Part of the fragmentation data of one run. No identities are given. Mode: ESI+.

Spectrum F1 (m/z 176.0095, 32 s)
-----
mz:86.0035 ab:3112
mz:86.9945 ab:2375
mz:95.0093 ab:9999
mz:95.0813 ab:294
mz:95.9971 ab:593
mz:96.0135 ab:339
mz:97.0065 ab:900
mz:97.9948 ab:337
mz:104.0147 ab:2683
mz:106.9997 ab:410
mz:108.0000 ab:296
mz:108.9988 ab:317
mz:116.0058 ab:1706
mz:117.9986 ab:422
mz:125.0070 ab:236
mz:134.9779 ab:277
mz:143.1802 ab:402
mz:146.0072 ab:1105
-----

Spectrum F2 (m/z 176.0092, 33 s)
-----
mz:76.9978 ab:1182
mz:77.9880 ab:740
mz:86.0017 ab:1407
mz:86.9936 ab:616
mz:91.9992 ab:452
mz:95.0096 ab:9999
mz:95.0447 ab:644
mz:95.9995 ab:743
mz:97.0015 ab:803
mz:104.0147 ab:4533
mz:107.9922 ab:458
mz:109.9859 ab:765
mz:110.0126 ab:452
mz:115.9859 ab:417
mz:116.0059 ab:3315
mz:116.9927 ab:406
mz:125.0074 ab:1431
mz:137.0003 ab:829
-----

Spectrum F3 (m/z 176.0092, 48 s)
-----
mz:79.0163 ab:593
mz:86.0023 ab:6264
mz:86.9940 ab:432
mz:87.9291 ab:595
mz:94.9685 ab:581
mz:94.9853 ab:884
mz:95.0095 ab:9999
mz:96.0074 ab:478
mz:97.0020 ab:1477
mz:97.9947 ab:484
mz:104.0134 ab:6288
mz:106.8559 ab:652
mz:106.9986 ab:716
mz:116.0052 ab:5195
mz:118.9856 ab:733
mz:125.0104 ab:1755
mz:126.0115 ab:501
mz:130.0650 ab:481
-----

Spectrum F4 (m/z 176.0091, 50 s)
-----
mz:76.9987 ab:2890
mz:80.9828 ab:729
mz:86.0036 ab:3759
mz:86.9911 ab:1450
mz:95.0087 ab:9999
mz:96.0014 ab:1645
mz:97.9937 ab:654
mz:98.9921 ab:610
mz:104.0149 ab:3291
mz:106.9998 ab:1544
mz:108.0057 ab:1413
mz:109.0246 ab:1362
mz:116.0039 ab:2165
mz:116.9944 ab:651
mz:119.0134 ab:738
mz:134.9826 ab:428
mz:137.0018 ab:1437
mz:146.0073 ab:3430
-----

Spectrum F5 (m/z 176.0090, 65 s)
-----
mz:72.9897 ab:537
mz:78.0148 ab:398
mz:86.0037 ab:4243
mz:86.9935 ab:2719
mz:89.9982 ab:515
mz:91.9757 ab:447
mz:95.0081 ab:9999
mz:95.9932 ab:643
mz:104.0147 ab:3601
mz:107.0004 ab:390
mz:110.0081 ab:823
mz:116.0062 ab:1747
mz:117.0103 ab:676
mz:120.9615 ab:450
mz:125.0096 ab:643
mz:146.0083 ab:654
-----

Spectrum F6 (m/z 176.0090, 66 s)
-----
mz:76.9989 ab:652
mz:86.0031 ab:3847
mz:86.9897 ab:856
mz:91.9754 ab:303
mz:95.0084 ab:9999
mz:95.9987 ab:781
mz:97.0019 ab:497
mz:101.8675 ab:542
mz:101.9466 ab:273
mz:104.0128 ab:3029
mz:104.1237 ab:214
mz:106.9997 ab:1592
mz:107.1116 ab:397
mz:116.0064 ab:2622
mz:118.9930 ab:346
mz:124.9801 ab:339
mz:146.0052 ab:435
-----

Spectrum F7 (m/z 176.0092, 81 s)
-----
mz:69.9843 ab:1203
mz:79.0254 ab:726
mz:86.0018 ab:2359
mz:86.9929 ab:726
mz:94.9002 ab:729
mz:95.0061 ab:9999
mz:95.9979 ab:790
mz:97.9951 ab:658
mz:103.0589 ab:261
mz:104.0146 ab:5786
mz:108.0186 ab:946
mz:108.9958 ab:844
mz:116.0031 ab:2010
mz:118.0304 ab:871
mz:118.9875 ab:1136
mz:124.0717 ab:403
mz:125.0125 ab:1987
mz:146.0080 ab:654
-----

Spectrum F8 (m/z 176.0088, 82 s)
-----
mz:78.9039 ab:537
mz:86.0036 ab:3210
mz:86.9938 ab:1395
mz:95.0091 ab:9999
mz:95.0540 ab:747
mz:97.9947 ab:636
mz:104.0136 ab:4143
mz:106.9999 ab:1398
mz:108.0103 ab:487
mz:108.9925 ab:547
mz:116.0046 ab:3776
mz:119.0105 ab:219
mz:120.0024 ab:559
mz:120.9610 ab:398
mz:146.0068 ab:400
-----

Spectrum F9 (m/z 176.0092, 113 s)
-----
mz:71.9137 ab:361
mz:86.0007 ab:609
mz:86.9950 ab:825
mz:95.0090 ab:9999
mz:96.0000 ab:638
mz:97.0034 ab:754
mz:98.9735 ab:473
mz:102.9531 ab:238
mz:104.0160 ab:4060
mz:115.9411 ab:335
mz:115.9752 ab:284
mz:116.0051 ab:1727
mz:120.0086 ab:680
mz:121.0729 ab:400
mz:125.0130 ab:852
mz:146.0080 ab:561
-----

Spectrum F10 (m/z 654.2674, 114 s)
-----
mz:144.0194 ab:689
mz:153.0125 ab:831
mz:200.0542 ab:565
mz:208.9784 ab:488
mz:210.0383 ab:689
mz:219.0263 ab:464
mz:231.0831 ab:686
mz:241.0668 ab:596
mz:256.0578 ab:459
mz:285.0443 ab:470
mz:329.0483 ab:552
mz:378.1524 ab:776
mz:404.1264 ab:743
mz:440.1056 ab:645
mz:520.0058 ab:552
mz:625.2170 ab:704
mz:638.2501 ab:490
mz:654.2654 ab:9999
-----

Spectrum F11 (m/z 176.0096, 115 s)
-----
mz:77.9818 ab:596
mz:86.0037 ab:3462
mz:86.9917 ab:777
mz:87.9900 ab:662
mz:95.0089 ab:9999
mz:95.1012 ab:607
mz:95.9998 ab:731
mz:102.9533 ab:493
mz:104.0122 ab:2003
mz:107.0001 ab:1295
mz:109.9885 ab:363
mz:116.0070 ab:3073
mz:116.9928 ab:406
mz:118.0091 ab:394
mz:118.9920 ab:356
mz:125.0101 ab:1878
mz:130.0246 ab:378
mz:146.0090 ab:1948
-----

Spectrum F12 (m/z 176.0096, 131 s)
-----
mz:77.9871 ab:460
mz:78.9953 ab:437
mz:86.0020 ab:2114
mz:86.9921 ab:671
mz:87.9128 ab:430
mz:95.0089 ab:9999
mz:96.8893 ab:359
mz:96.9974 ab:400
mz:97.9948 ab:444
mz:99.0050 ab:467
mz:104.0145 ab:3527
mz:104.0514 ab:449
mz:107.0018 ab:740
mz:109.9886 ab:488
mz:116.0058 ab:1411
mz:125.0068 ab:472
mz:135.9670 ab:340
mz:146.0062 ab:352
-----

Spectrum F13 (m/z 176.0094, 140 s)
-----
mz:77.0010 ab:624
mz:77.9875 ab:403
mz:86.0027 ab:4370
mz:86.9896 ab:463
mz:89.9800 ab:573
mz:95.0095 ab:9999
mz:96.0003 ab:1743
mz:104.0138 ab:1985
mz:105.0151 ab:953
mz:116.0049 ab:3632
mz:125.0091 ab:1893
mz:132.0850 ab:501
mz:146.0018 ab:349
-----

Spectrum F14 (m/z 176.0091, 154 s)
-----
mz:76.9677 ab:799
mz:77.0000 ab:702
mz:77.9874 ab:1182
mz:86.0028 ab:4370
mz:86.9932 ab:1211
mz:87.9962 ab:1109
mz:94.9883 ab:760
mz:95.0088 ab:9999
mz:96.0006 ab:1518
mz:96.0196 ab:763
mz:104.0135 ab:4970
mz:107.0002 ab:1356
mz:108.0111 ab:601
mz:109.9867 ab:1256
mz:116.0065 ab:1082
mz:116.1200 ab:721
mz:118.9980 ab:537
mz:146.0069 ab:2624
-----

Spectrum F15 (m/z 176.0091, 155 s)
-----
mz:76.9986 ab:325
mz:77.9879 ab:1388
mz:80.9823 ab:250
mz:81.9968 ab:268
mz:86.0029 ab:3235
mz:86.9956 ab:1697
mz:89.9869 ab:323
mz:95.0096 ab:9999
mz:95.9965 ab:256
mz:98.1064 ab:454
mz:104.0142 ab:2910
mz:105.0074 ab:230
mz:106.9999 ab:284
mz:107.9987 ab:258
mz:116.0043 ab:1477
mz:125.0117 ab:473
mz:137.0057 ab:256
mz:146.0046 ab:752
-----

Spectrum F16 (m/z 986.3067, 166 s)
-----
mz:267.0638 ab:1329
mz:268.0704 ab:501
mz:295.0629 ab:571
mz:317.0803 ab:1085
mz:335.0881 ab:969
mz:338.0757 ab:623
mz:379.1156 ab:1039
mz:381.0956 ab:1031
mz:397.1281 ab:8647
mz:398.1290 ab:1642
mz:421.1267 ab:1399
mz:425.1210 ab:5097
mz:426.1257 ab:1267
mz:449.1180 ab:828
mz:467.1342 ab:8686
mz:468.1378 ab:1639
mz:485.1429 ab:9999
mz:486.1471 ab:2037
-----

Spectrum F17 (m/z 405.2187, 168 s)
-----
mz:178.0363 ab:154
mz:240.1390 ab:327
mz:241.1597 ab:183
mz:262.1567 ab:216
mz:307.1550 ab:1970
mz:308.1563 ab:457
mz:319.1456 ab:168
mz:323.1230 ab:149
mz:333.1590 ab:1618
mz:334.1632 ab:364
mz:339.1478 ab:679
mz:347.1425 ab:271
mz:362.1627 ab:4697
mz:363.1621 ab:553
mz:388.1471 ab:241
mz:389.1830 ab:417
mz:390.1671 ab:299
mz:405.2167 ab:9999
-----

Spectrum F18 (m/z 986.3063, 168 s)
-----
mz:113.0614 ab:1387
mz:153.1781 ab:1393
mz:279.1158 ab:1182
mz:281.0818 ab:1999
mz:305.0903 ab:2480
mz:319.0844 ab:1542
mz:343.0445 ab:1636
mz:343.0981 ab:1778
mz:363.0874 ab:1138
mz:393.2094 ab:1215
mz:409.1140 ab:2519
mz:423.1464 ab:9999
mz:451.1344 ab:1966
mz:456.1095 ab:1608
mz:469.1515 ab:8319
mz:487.1627 ab:2480
mz:501.1039 ab:1817
mz:539.7250 ab:1122
-----

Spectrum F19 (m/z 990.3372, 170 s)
-----
mz:293.0785 ab:948
mz:305.0806 ab:582
mz:319.0952 ab:2149
mz:343.0956 ab:1166
mz:347.0904 ab:500
mz:361.1086 ab:525
mz:371.0914 ab:392
mz:405.1308 ab:665
mz:409.1259 ab:1177
mz:410.1344 ab:415
mz:423.1459 ab:4038
mz:424.1515 ab:627
mz:451.1368 ab:2558
mz:452.1458 ab:431
mz:469.1485 ab:9999
mz:470.1515 ab:2646
mz:487.1592 ab:7084
mz:488.1605 ab:1415
-----

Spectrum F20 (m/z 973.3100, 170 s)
-----
mz:293.0803 ab:786
mz:305.0793 ab:1488
mz:319.0958 ab:3535
mz:320.1248 ab:489
mz:329.0829 ab:532
mz:343.0955 ab:2430
mz:349.1056 ab:842
mz:361.1082 ab:591
mz:365.1002 ab:594
mz:405.1342 ab:1293
mz:409.1266 ab:2846
mz:423.1413 ab:4345
mz:424.1408 ab:1123
mz:451.1393 ab:1761
mz:469.1492 ab:9999
mz:470.1508 ab:2116
mz:487.1606 ab:4104
mz:488.1638 ab:1211
-----

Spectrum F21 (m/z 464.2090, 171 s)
-----
mz:149.0132 ab:308
mz:177.1237 ab:366
mz:221.0079 ab:334
mz:306.1458 ab:438
mz:307.1550 ab:996
mz:343.8881 ab:483
mz:350.1355 ab:1662
mz:351.1531 ab:344
mz:361.2276 ab:334
mz:364.1708 ab:424
mz:378.1309 ab:1225
mz:388.1610 ab:324
mz:390.1674 ab:1935
mz:391.1783 ab:610
mz:421.1481 ab:652
mz:447.1752 ab:340
mz:447.2329 ab:334
mz:464.2079 ab:9999
-----

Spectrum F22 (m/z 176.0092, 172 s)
-----
mz:76.9969 ab:705
mz:77.9870 ab:533
mz:79.0204 ab:455
mz:86.0029 ab:5561
mz:86.9937 ab:726
mz:95.0093 ab:9999
mz:96.0010 ab:455
mz:97.0036 ab:340
mz:104.0139 ab:2346
mz:107.0001 ab:491
mz:116.0049 ab:2690
mz:118.9434 ab:217
mz:125.0080 ab:1273
mz:137.0002 ab:249
mz:146.0055 ab:1077
mz:152.9545 ab:324
mz:152.9892 ab:217
mz:156.9847 ab:243
-----

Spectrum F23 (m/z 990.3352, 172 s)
-----
mz:184.9901 ab:728
mz:293.0650 ab:696
mz:319.1002 ab:2885
mz:320.0916 ab:1011
mz:336.0905 ab:749
mz:343.0991 ab:1304
mz:344.1094 ab:930
mz:373.1048 ab:875
mz:405.1353 ab:870
mz:406.1343 ab:782
mz:409.1266 ab:962
mz:423.1407 ab:3029
mz:424.1474 ab:1592
mz:451.1411 ab:2585
mz:469.1481 ab:9999
mz:470.1525 ab:1507
mz:487.1616 ab:3247
mz:487.8369 ab:687
-----

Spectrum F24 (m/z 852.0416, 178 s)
-----
mz:306.0300 ab:756
mz:325.9737 ab:2868
mz:326.9774 ab:940
mz:327.9718 ab:2832
mz:339.9896 ab:1545
mz:340.9972 ab:9999
mz:341.9956 ab:3388
mz:342.9955 ab:8515
mz:343.9973 ab:838
mz:344.9943 ab:762
mz:355.0141 ab:756
mz:384.9879 ab:5219
mz:385.9916 ab:1650
mz:386.9856 ab:4890
mz:399.0035 ab:873
mz:401.0025 ab:687
mz:435.9890 ab:1545
mz:436.9865 ab:1146
-----

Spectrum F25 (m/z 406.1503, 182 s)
-----
mz:124.0431 ab:1046
mz:136.0526 ab:1086
mz:138.0191 ab:961
mz:150.0288 ab:1175
mz:153.0479 ab:885
mz:154.0606 ab:3347
mz:165.0543 ab:2712
mz:168.0633 ab:2978
mz:178.0509 ab:2549
mz:179.0573 ab:1319
mz:182.0828 ab:2420
mz:193.0472 ab:1695
mz:196.0600 ab:1542
mz:197.0800 ab:3501
mz:210.0755 ab:9999
mz:328.0726 ab:959
mz:374.1226 ab:1918
mz:406.1501 ab:3313
-----

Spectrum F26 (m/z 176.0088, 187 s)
-----
mz:76.9969 ab:1161
mz:77.9846 ab:362
mz:86.0021 ab:4047
mz:86.0280 ab:554
mz:86.0577 ab:401
mz:86.0747 ab:463
mz:86.9792 ab:442
mz:86.9945 ab:703
mz:87.0544 ab:414
mz:89.9791 ab:385
mz:95.0098 ab:9999
mz:104.0127 ab:2198
mz:107.0021 ab:399
mz:108.9949 ab:383
mz:116.0060 ab:2815
mz:117.0050 ab:381
mz:125.0075 ab:528
mz:146.0067 ab:1307
-----

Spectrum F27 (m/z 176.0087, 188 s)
-----
mz:77.9868 ab:674
mz:78.0160 ab:489
mz:79.0179 ab:257
mz:86.0031 ab:2258
mz:86.9924 ab:683
mz:95.0093 ab:9999
mz:95.9985 ab:260
mz:99.0056 ab:268
mz:102.9522 ab:727
mz:104.0130 ab:3466
mz:107.0000 ab:249
mz:107.9905 ab:254
mz:116.0059 ab:1975
mz:119.9873 ab:227
mz:125.0118 ab:1407
mz:146.0079 ab:313
-----

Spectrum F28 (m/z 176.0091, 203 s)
-----
mz:72.9871 ab:266
mz:76.9988 ab:816
mz:77.9894 ab:327
mz:78.9775 ab:262
mz:86.0031 ab:4819
mz:86.9930 ab:1093
mz:95.0090 ab:9999
mz:95.9986 ab:889
mz:98.9821 ab:369
mz:104.0145 ab:2536
mz:106.9994 ab:998
mz:116.0047 ab:2453
mz:116.9939 ab:336
mz:120.0623 ab:466
mz:125.0116 ab:241
mz:146.0079 ab:1395
mz:152.9888 ab:284
-----

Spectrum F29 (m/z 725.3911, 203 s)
-----
mz:79.0209 ab:9999
mz:109.1011 ab:2580
mz:133.1011 ab:1682
mz:137.1336 ab:2798
mz:147.1179 ab:1620
mz:159.1176 ab:2114
mz:161.1346 ab:1831
mz:171.1139 ab:2773
mz:173.1361 ab:1466
mz:185.1319 ab:2176
mz:187.1149 ab:2883
mz:213.1647 ab:2580
mz:403.3023 ab:1759
mz:421.2805 ab:1970
mz:421.3143 ab:4253
mz:439.3230 ab:4992
mz:467.3184 ab:2644
mz:485.3281 ab:5039
-----

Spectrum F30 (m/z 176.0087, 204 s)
-----
mz:69.9856 ab:431
mz:76.9974 ab:630
mz:79.0189 ab:368
mz:80.9829 ab:263
mz:86.0025 ab:3012
mz:86.9921 ab:358
mz:95.0093 ab:9999
mz:96.0040 ab:1078
mz:104.0146 ab:3379
mz:116.0052 ab:1340
mz:116.9945 ab:456
mz:125.0096 ab:832
mz:126.0110 ab:357
mz:136.9659 ab:430
mz:146.0071 ab:253
-----

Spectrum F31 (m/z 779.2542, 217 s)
-----
mz:169.0859 ab:877
mz:191.0718 ab:766
mz:192.0772 ab:1124
mz:197.0793 ab:9999
mz:221.0836 ab:1510
mz:223.0952 ab:2106
mz:315.0435 ab:1072
mz:329.0666 ab:729
mz:341.0670 ab:903
mz:345.1044 ab:744
mz:349.0878 ab:777
mz:373.0868 ab:917
mz:461.0370 ab:692
mz:493.1228 ab:986
mz:525.1010 ab:991
mz:557.1654 ab:1739
mz:558.1702 ab:901
mz:779.2479 ab:4394
-----

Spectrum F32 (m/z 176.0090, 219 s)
-----
mz:76.9997 ab:1017
mz:81.9622 ab:1214
mz:86.0026 ab:5507
mz:86.9534 ab:464
mz:86.9924 ab:3830
mz:93.0724 ab:1614
mz:95.0090 ab:9999
mz:96.0048 ab:1086
mz:104.0113 ab:1999
mz:106.0091 ab:543
mz:109.0211 ab:854
mz:116.0069 ab:2995
mz:119.9154 ab:844
mz:125.0090 ab:834
mz:146.0080 ab:1022
-----

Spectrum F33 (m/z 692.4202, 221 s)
-----
mz:93.0710 ab:1804
mz:103.0360 ab:1426
mz:109.0267 ab:1465
mz:127.0390 ab:9999
mz:145.0507 ab:1373
mz:149.1318 ab:1527
mz:169.0490 ab:5327
mz:187.0611 ab:2470
mz:257.0987 ab:2182
mz:261.2235 ab:2234
mz:285.1328 ab:1531
mz:345.2458 ab:1505
mz:369.2399 ab:3281
mz:370.2435 ab:1717
mz:387.2508 ab:2044
mz:447.2668 ab:2019
mz:517.3255 ab:1335
mz:535.3256 ab:7665
-----

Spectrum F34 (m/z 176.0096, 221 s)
-----
mz:77.0005 ab:1220
mz:86.0039 ab:5786
mz:86.0455 ab:774
mz:86.9939 ab:666
mz:87.9276 ab:702
mz:95.0096 ab:9999
mz:104.0139 ab:5898
mz:104.1076 ab:406
mz:106.9993 ab:828
mz:111.0146 ab:644
mz:116.0042 ab:1929
mz:125.0080 ab:1238
mz:137.0022 ab:1788
mz:146.0006 ab:626
-----

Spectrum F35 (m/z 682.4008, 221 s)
-----
mz:81.0698 ab:1993
mz:95.0864 ab:3508
mz:99.0802 ab:3071
mz:103.0366 ab:1698
mz:109.0289 ab:3012
mz:127.0388 ab:6415
mz:145.0518 ab:1731
mz:169.0470 ab:1861
mz:187.0601 ab:5781
mz:189.1644 ab:1774
mz:207.1757 ab:1999
mz:225.1141 ab:1319
mz:235.2071 ab:1312
mz:257.1022 ab:2287
mz:285.1338 ab:6484
mz:343.2284 ab:1344
mz:509.3125 ab:9999
mz:510.3136 ab:3593
-----

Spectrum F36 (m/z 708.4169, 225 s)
-----
mz:71.0480 ab:979
mz:81.0334 ab:1032
mz:93.0676 ab:979
mz:95.0852 ab:758
mz:103.0378 ab:898
mz:109.0285 ab:3437
mz:127.0386 ab:9999
mz:145.1024 ab:762
mz:149.1313 ab:1794
mz:169.0488 ab:4052
mz:187.0591 ab:1795
mz:257.0996 ab:2230
mz:261.2209 ab:1549
mz:369.2384 ab:1339
mz:429.2638 ab:984
mz:447.2675 ab:984
mz:535.3262 ab:3847
mz:536.3270 ab:2358
-----

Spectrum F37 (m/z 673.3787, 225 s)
-----
mz:95.0850 ab:2342
mz:99.0438 ab:2961
mz:107.0856 ab:2824
mz:109.0293 ab:7900
mz:119.0820 ab:1791
mz:127.0382 ab:9999
mz:135.1141 ab:3693
mz:137.0942 ab:1733
mz:169.0475 ab:6367
mz:187.0610 ab:2885
mz:257.1023 ab:5366
mz:258.1068 ab:2258
mz:277.2110 ab:4497
mz:285.1313 ab:2788
mz:295.2258 ab:1682
mz:369.1897 ab:1601
mz:429.2127 ab:1908
mz:551.3306 ab:2683
-----

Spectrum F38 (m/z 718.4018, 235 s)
-----
mz:93.0707 ab:770
mz:109.0284 ab:9999
mz:121.0987 ab:1706
mz:127.0370 ab:3332
mz:137.0973 ab:571
mz:139.0376 ab:614
mz:159.1137 ab:523
mz:161.1340 ab:705
mz:163.1486 ab:718
mz:169.0483 ab:6122
mz:187.1482 ab:793
mz:205.1598 ab:2138
mz:239.0938 ab:562
mz:331.1870 ab:589
mz:346.2048 ab:519
mz:373.2006 ab:795
mz:461.2487 ab:633
mz:521.2736 ab:4389
-----

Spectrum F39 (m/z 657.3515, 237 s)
-----
mz:79.0218 ab:665
mz:85.0300 ab:655
mz:95.0851 ab:746
mz:99.0436 ab:682
mz:103.0382 ab:871
mz:109.0271 ab:2489
mz:109.0985 ab:561
mz:127.0391 ab:9999
mz:145.0495 ab:1775
mz:169.0501 ab:2671
mz:187.0584 ab:2210
mz:211.2063 ab:2544
mz:229.0710 ab:5405
mz:230.0726 ab:551
mz:337.2405 ab:572
mz:397.2577 ab:1332
mz:457.2798 ab:9574
mz:458.2824 ab:1337
-----

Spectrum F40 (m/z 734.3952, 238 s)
-----
mz:81.0320 ab:507
mz:97.0283 ab:818
mz:109.0282 ab:9999
mz:110.0299 ab:614
mz:115.0410 ab:699
mz:121.1017 ab:1004
mz:127.0393 ab:3386
mz:135.0820 ab:487
mz:137.0951 ab:870
mz:139.0415 ab:670
mz:163.1454 ab:431
mz:169.0491 ab:3864
mz:205.1583 ab:1431
mz:221.1516 ab:425
mz:239.0927 ab:727
mz:295.1712 ab:400
mz:373.2029 ab:680
mz:521.2720 ab:1373
-----

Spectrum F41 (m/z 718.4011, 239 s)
-----
mz:71.0491 ab:889
mz:81.0323 ab:1198
mz:93.0705 ab:2585
mz:97.0257 ab:1189
mz:109.0278 ab:9999
mz:110.0337 ab:991
mz:121.1008 ab:2196
mz:127.0383 ab:3737
mz:139.0384 ab:1177
mz:169.0489 ab:4094
mz:205.1580 ab:875
mz:221.1534 ab:589
mz:239.0953 ab:576
mz:247.1630 ab:681
mz:275.2007 ab:587
mz:299.1072 ab:799
mz:313.1837 ab:1249
mz:521.2780 ab:2993
-----

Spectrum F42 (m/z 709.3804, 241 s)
-----
mz:71.0846 ab:1653
mz:79.0218 ab:962
mz:81.0702 ab:886
mz:99.0799 ab:3213
mz:103.0389 ab:1246
mz:109.0283 ab:2311
mz:123.1157 ab:1196
mz:127.0387 ab:9999
mz:128.0413 ab:679
mz:145.0493 ab:1903
mz:169.0502 ab:4426
mz:187.0588 ab:3889
mz:189.1630 ab:1551
mz:207.1739 ab:1169
mz:285.1334 ab:7812
mz:286.1331 ab:1007
mz:509.3112 ab:6469
mz:510.3170 ab:1130
-----

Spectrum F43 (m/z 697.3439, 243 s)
-----
mz:79.0212 ab:997
mz:81.0274 ab:1327
mz:97.0693 ab:627
mz:107.0873 ab:878
mz:109.0285 ab:9999
mz:109.1000 ab:677
mz:110.0313 ab:1231
mz:121.1006 ab:2207
mz:127.0379 ab:5893
mz:135.1143 ab:1798
mz:139.0352 ab:715
mz:169.0493 ab:8295
mz:191.1778 ab:1595
mz:209.1887 ab:1858
mz:229.0710 ab:1265
mz:273.0981 ab:619
mz:497.2747 ab:6435
mz:498.2724 ab:1302
-----

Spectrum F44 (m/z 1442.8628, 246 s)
-----
mz:97.0282 ab:793
mz:99.0809 ab:1972
mz:109.0282 ab:9999
mz:127.0387 ab:2156
mz:128.0430 ab:675
mz:139.0379 ab:762
mz:169.0486 ab:6747
mz:170.0518 ab:992
mz:187.0610 ab:660
mz:237.2247 ab:710
mz:255.2339 ab:504
mz:327.1428 ab:787
mz:363.2650 ab:1593
mz:423.2704 ab:512
mz:483.2792 ab:602
mz:599.3105 ab:560
mz:599.3830 ab:3686
mz:600.3771 ab:1678
-----

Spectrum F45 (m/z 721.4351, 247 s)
-----
mz:71.0845 ab:714
mz:81.0345 ab:556
mz:83.0859 ab:370
mz:97.0270 ab:538
mz:99.0806 ab:2118
mz:109.0280 ab:9999
mz:127.0386 ab:3791
mz:139.0390 ab:982
mz:169.0492 ab:3488
mz:219.2096 ab:362
mz:237.2262 ab:421
mz:247.2071 ab:573
mz:255.2334 ab:512
mz:363.2521 ab:818
mz:423.2647 ab:352
mz:539.3712 ab:369
mz:583.3629 ab:358
mz:599.3718 ab:759
-----

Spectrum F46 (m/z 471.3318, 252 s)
-----
mz:71.0852 ab:6899
mz:81.0342 ab:2181
mz:85.1008 ab:964
mz:95.0857 ab:5058
mz:97.0297 ab:4824
mz:99.0433 ab:2878
mz:99.0792 ab:8671
mz:109.0285 ab:6659
mz:109.1013 ab:2563
mz:127.0378 ab:9999
mz:145.0471 ab:2073
mz:211.2052 ab:7446
mz:212.2061 ab:1146
mz:243.1243 ab:3823
mz:337.2368 ab:1061
mz:355.2485 ab:6669
mz:453.3241 ab:2406
mz:471.3302 ab:3215
-----

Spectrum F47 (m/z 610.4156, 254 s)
-----
mz:71.0859 ab:3491
mz:97.0310 ab:2157
mz:99.0426 ab:1444
mz:99.0810 ab:9106
mz:109.0308 ab:2922
mz:123.1180 ab:1265
mz:127.0387 ab:6025
mz:159.1053 ab:779
mz:183.1058 ab:790
mz:211.2047 ab:4929
mz:225.1100 ab:2186
mz:243.1219 ab:4104
mz:337.2170 ab:1040
mz:355.2474 ab:4619
mz:453.3202 ab:1712
mz:454.3176 ab:787
mz:471.3311 ab:9999
mz:472.3406 ab:1025
-----

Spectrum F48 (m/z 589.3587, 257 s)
-----
mz:71.0739 ab:1672
mz:81.0317 ab:2309
mz:81.0660 ab:2375
mz:83.0106 ab:1127
mz:87.0420 ab:6000
mz:109.0259 ab:4436
mz:115.0386 ab:2661
mz:127.0387 ab:9999
mz:133.0499 ab:2927
mz:147.0915 ab:1660
mz:169.0501 ab:4116
mz:185.0780 ab:1212
mz:231.0916 ab:2467
mz:239.2369 ab:4223
mz:311.1471 ab:2442
mz:315.1058 ab:1212
mz:385.2983 ab:1121
mz:571.3548 ab:1800
-----

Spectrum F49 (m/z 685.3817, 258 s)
-----
mz:71.0861 ab:742
mz:79.0199 ab:914
mz:81.0338 ab:730
mz:85.0992 ab:1114
mz:99.0451 ab:834
mz:109.0288 ab:2573
mz:127.0389 ab:9999
mz:128.0413 ab:873
mz:145.0509 ab:1594
mz:169.0489 ab:2561
mz:187.0609 ab:2447
mz:229.0708 ab:4519
mz:239.2365 ab:3584
mz:353.2674 ab:3803
mz:354.2689 ab:3003
mz:425.2902 ab:1728
mz:485.3123 ab:8954
mz:486.3193 ab:1902
-----

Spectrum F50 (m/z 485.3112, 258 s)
-----
mz:81.0315 ab:762
mz:81.0690 ab:1618
mz:95.0866 ab:2494
mz:96.0903 ab:693
mz:97.0294 ab:875
mz:109.0275 ab:1532
mz:119.0803 ab:437
mz:123.1173 ab:671
mz:127.0391 ab:9999
mz:163.1522 ab:745
mz:187.0605 ab:900
mz:239.2498 ab:1251
mz:240.2409 ab:1233
mz:255.2065 ab:835
mz:329.1611 ab:632
mz:365.2694 ab:532
mz:424.0061 ab:775
mz:425.2895 ab:1056
-----

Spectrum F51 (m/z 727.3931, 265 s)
-----
mz:71.0854 ab:613
mz:79.0221 ab:330
mz:95.0863 ab:624
mz:97.0266 ab:910
mz:99.0798 ab:2124
mz:109.0279 ab:9999
mz:109.0993 ab:373
mz:110.0310 ab:752
mz:127.0379 ab:4038
mz:139.0373 ab:974
mz:169.0487 ab:5576
mz:170.0534 ab:344
mz:183.1730 ab:1128
mz:211.0644 ab:350
mz:394.2603 ab:467
mz:395.2670 ab:480
mz:527.3173 ab:3259
mz:528.3232 ab:867
-----

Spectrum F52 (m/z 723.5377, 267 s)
-----
mz:109.0274 ab:236
mz:127.0377 ab:375
mz:169.0485 ab:218
mz:353.2693 ab:1463
mz:354.2706 ab:204
mz:393.2603 ab:9999
mz:394.2629 ab:1651
mz:483.2977 ab:376
-----

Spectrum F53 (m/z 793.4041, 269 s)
-----
mz:71.0808 ab:598
mz:81.0690 ab:745
mz:97.0270 ab:951
mz:99.0812 ab:857
mz:109.0282 ab:9999
mz:110.0316 ab:539
mz:123.1177 ab:2151
mz:127.0386 ab:4592
mz:133.1003 ab:524
mz:139.0384 ab:1844
mz:169.0490 ab:4975
mz:189.1630 ab:1286
mz:190.1668 ab:634
mz:207.1755 ab:1055
mz:327.1422 ab:977
mz:551.3175 ab:1781
mz:697.3517 ab:594
mz:708.9213 ab:861
-----

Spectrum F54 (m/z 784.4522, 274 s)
-----
mz:71.0852 ab:220
mz:99.0784 ab:104
mz:109.0293 ab:236
mz:115.0354 ab:126
mz:135.1175 ab:111
mz:145.0865 ab:87
mz:169.0472 ab:86
mz:213.0764 ab:98
mz:353.1277 ab:207
mz:375.2491 ab:134
mz:511.2236 ab:236
mz:723.4277 ab:186
mz:724.4277 ab:94
mz:725.4073 ab:181
mz:726.4113 ab:117
mz:784.4545 ab:9999
-----

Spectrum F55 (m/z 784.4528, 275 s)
-----
mz:87.0427 ab:180
mz:99.0784 ab:338
mz:127.0383 ab:216
mz:153.0571 ab:200
mz:163.1480 ab:171
mz:169.0546 ab:194
mz:173.0821 ab:246
mz:179.1826 ab:166
mz:353.1222 ab:396
mz:379.2805 ab:333
mz:395.8191 ab:197
mz:511.2044 ab:172
mz:577.4136 ab:202
mz:617.7817 ab:170
mz:665.4247 ab:169
mz:705.1935 ab:240
mz:725.4153 ab:251
mz:784.4521 ab:9999
-----

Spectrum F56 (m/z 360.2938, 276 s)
-----
mz:79.0209 ab:6645
mz:80.0264 ab:817
mz:83.0840 ab:983
mz:85.0985 ab:983
mz:105.0477 ab:1052
mz:135.1164 ab:1179
mz:166.1594 ab:876
mz:266.2527 ab:660
mz:282.2760 ab:9999
mz:283.2853 ab:983
mz:286.0860 ab:504
-----

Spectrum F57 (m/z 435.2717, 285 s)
-----
mz:81.0700 ab:198
mz:95.0854 ab:440
mz:97.1027 ab:199
mz:119.0619 ab:212
mz:133.1038 ab:303
mz:138.1263 ab:202
mz:139.9969 ab:280
mz:146.9995 ab:212
mz:147.1144 ab:248
mz:167.0317 ab:184
mz:224.1577 ab:249
mz:233.2249 ab:195
mz:245.0703 ab:252
mz:313.1669 ab:183
mz:339.2802 ab:337
mz:375.2495 ab:1637
mz:430.4017 ab:183
mz:435.2711 ab:9999
-----

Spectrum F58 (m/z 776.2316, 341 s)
-----
mz:73.0466 ab:2710
mz:91.0566 ab:3286
mz:223.0654 ab:4436
mz:225.0446 ab:8637
mz:226.0404 ab:1581
mz:266.9986 ab:1528
mz:281.0526 ab:2649
mz:285.0092 ab:5532
mz:286.0079 ab:1864
mz:299.0625 ab:9999
mz:300.0610 ab:2317
mz:341.0132 ab:1764
mz:355.0711 ab:8139
mz:356.0726 ab:2153
mz:359.0267 ab:2959
mz:371.1002 ab:6845
mz:429.0886 ab:5039
mz:445.1235 ab:2195
-----

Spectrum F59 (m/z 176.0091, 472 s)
-----
mz:76.9972 ab:538
mz:77.9870 ab:416
mz:86.0027 ab:5551
mz:86.9912 ab:727
mz:95.0092 ab:9999
mz:95.9988 ab:837
mz:97.0030 ab:324
mz:104.0154 ab:2337
mz:105.0124 ab:278
mz:106.9985 ab:630
mz:107.9905 ab:212
mz:109.9883 ab:351
mz:116.0050 ab:3359
mz:116.9934 ab:248
mz:117.0058 ab:283
mz:125.0106 ab:1130
mz:137.0019 ab:255
mz:146.0060 ab:713
-----

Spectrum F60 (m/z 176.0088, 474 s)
-----
mz:72.9909 ab:238
mz:76.9970 ab:1060
mz:77.9886 ab:659
mz:86.0029 ab:3674
mz:86.9949 ab:1636
mz:87.9991 ab:291
mz:95.0091 ab:9999
mz:95.9997 ab:1306
mz:100.9813 ab:285
mz:104.0129 ab:3491
mz:107.0003 ab:1084
mz:109.9849 ab:291
mz:116.0059 ab:3706
mz:116.9986 ab:208
mz:125.0112 ab:766
mz:137.0022 ab:404
mz:146.0078 ab:1042
-----

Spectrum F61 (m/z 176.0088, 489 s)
-----
mz:72.9907 ab:479
mz:77.0020 ab:712
mz:78.9920 ab:345
mz:86.0023 ab:3664
mz:95.0093 ab:9999
mz:95.9868 ab:605
mz:96.0099 ab:750
mz:97.9920 ab:430
mz:104.0161 ab:2005
mz:107.0007 ab:342
mz:116.0066 ab:3437
mz:116.0890 ab:350
mz:118.9428 ab:277
mz:125.0127 ab:875
mz:136.9998 ab:354
mz:139.9955 ab:344
mz:146.0076 ab:1009
mz:154.9770 ab:619
-----

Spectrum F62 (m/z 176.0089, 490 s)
-----
mz:77.0000 ab:271
mz:77.9916 ab:498
mz:86.0048 ab:3381
mz:95.0090 ab:9999
mz:95.0523 ab:668
mz:95.0737 ab:325
mz:95.9465 ab:460
mz:98.0536 ab:218
mz:102.9533 ab:218
mz:104.0139 ab:3520
mz:105.0454 ab:224
mz:106.9979 ab:269
mz:116.0056 ab:3391
mz:118.9461 ab:440
mz:120.0012 ab:333
mz:125.0076 ab:647
mz:129.0041 ab:392
mz:146.0065 ab:1362
-----

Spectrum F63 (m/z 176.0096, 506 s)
-----
mz:77.0022 ab:325
mz:85.9519 ab:585
mz:86.0022 ab:2676
mz:86.9910 ab:1442
mz:95.0090 ab:9999
mz:95.9980 ab:943
mz:104.0139 ab:3525
mz:105.0123 ab:458
mz:107.0016 ab:384
mz:116.0056 ab:2898
mz:119.9517 ab:343
mz:126.0000 ab:280
mz:137.0063 ab:413
mz:146.0086 ab:930
-----

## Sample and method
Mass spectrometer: Maxis II HD Bruker q-TOF
Sample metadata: run type: standard; material: 3-benzyl-2,3,6,7,8,8a-hexahydropyrrolo[1,2-a]pyrazine-1,4-dione
Dataset: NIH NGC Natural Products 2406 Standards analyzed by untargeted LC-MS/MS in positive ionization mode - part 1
